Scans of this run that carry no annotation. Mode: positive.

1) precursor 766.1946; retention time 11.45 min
strong (>30%): 764.526 764.192
medium (5-30%): 244.165 247.829 175.131 380.243 233.167 467.311 117.089 215.150 273.187 409.273 438.298 737.498 267.176 306.208 186.126 467.821 505.344 738.518 409.759 679.457

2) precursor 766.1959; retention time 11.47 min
strong (>30%): 764.527 764.195
medium (5-30%): 438.289 467.305 409.267 244.165 215.145 175.134 467.807 351.222 389.251 380.237 679.461 233.172 229.150 525.856 206.143 438.792 186.117 496.831 525.354 505.345

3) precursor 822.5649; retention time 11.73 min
strong (>30%): 206.894
medium (5-30%): 208.891 639.490 157.124 685.434 165.111 640.500
weak (<5%): 99.079 202.863 325.137 750.993 118.092 205.044 693.818 621.417 132.984 233.177 619.425 819.639

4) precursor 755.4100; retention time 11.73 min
strong (>30%): 639.494 640.495
medium (5-30%): 447.276 389.261 140.905 197.110 176.138 701.478 216.925 639.424 467.266 291.213 366.934 175.034 639.365 686.459 495.257 233.180 97.069 322.700 337.275

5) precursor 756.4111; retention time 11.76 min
strong (>30%): 639.497 640.498
medium (5-30%): 233.171 94.061 117.088 175.133 641.520 640.450
weak (<5%): 639.393 637.904 295.985

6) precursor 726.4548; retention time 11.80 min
strong (>30%): 685.433 686.435
medium (5-30%): 687.436
weak (<5%): 685.353 685.329 686.306

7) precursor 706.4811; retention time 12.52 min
strong (>30%): 641.508
medium (5-30%): 642.519 226.952 157.121 294.957 704.564 233.143 496.805 187.123
weak (<5%): 117.091 385.141

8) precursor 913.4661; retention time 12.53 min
strong (>30%): 226.950
medium (5-30%): 294.936 158.961 331.208 148.954 297.990 162.050 298.026
weak (<5%): 134.027 777.513

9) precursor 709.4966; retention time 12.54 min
strong (>30%): 641.515 642.519
medium (5-30%): 643.522 359.256 270.971
weak (<5%): 226.950 439.245 241.036 339.287 337.267 362.281 608.386 488.997 546.864 135.010 327.930 707.428

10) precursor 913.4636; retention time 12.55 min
strong (>30%): 226.952
medium (5-30%): 294.934 158.965 227.958 216.925
weak (<5%): 640.950 296.996 476.144 854.697

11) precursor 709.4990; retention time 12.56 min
strong (>30%): 641.513 642.513
medium (5-30%): 643.527 641.393
weak (<5%): 340.298 375.113 359.259 400.272 360.274 687.123 134.020

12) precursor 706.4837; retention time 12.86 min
strong (>30%): 706.481 186.124 175.134
medium (5-30%): 380.249 273.190 233.176 409.263 244.164 389.253 117.091 438.785 438.288 467.311 447.283 371.229 215.140 409.769 621.429 679.457 302.199 563.378 226.953

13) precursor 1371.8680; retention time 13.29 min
strong (>30%): 366.140
medium (5-30%): 367.143 204.088 368.144 882.439
weak (<5%): 643.618 529.200 273.017 552.650

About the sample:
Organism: Mus musculus
Acquired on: maXis
Preparation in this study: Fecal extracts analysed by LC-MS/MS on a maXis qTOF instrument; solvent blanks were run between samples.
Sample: treatment: antibiotics (ampicillin, vancomycin, neomycin, metronidazole) and bile acid gavage; material: feces; method: maXis qTOF, LC-MS/MS
Dataset: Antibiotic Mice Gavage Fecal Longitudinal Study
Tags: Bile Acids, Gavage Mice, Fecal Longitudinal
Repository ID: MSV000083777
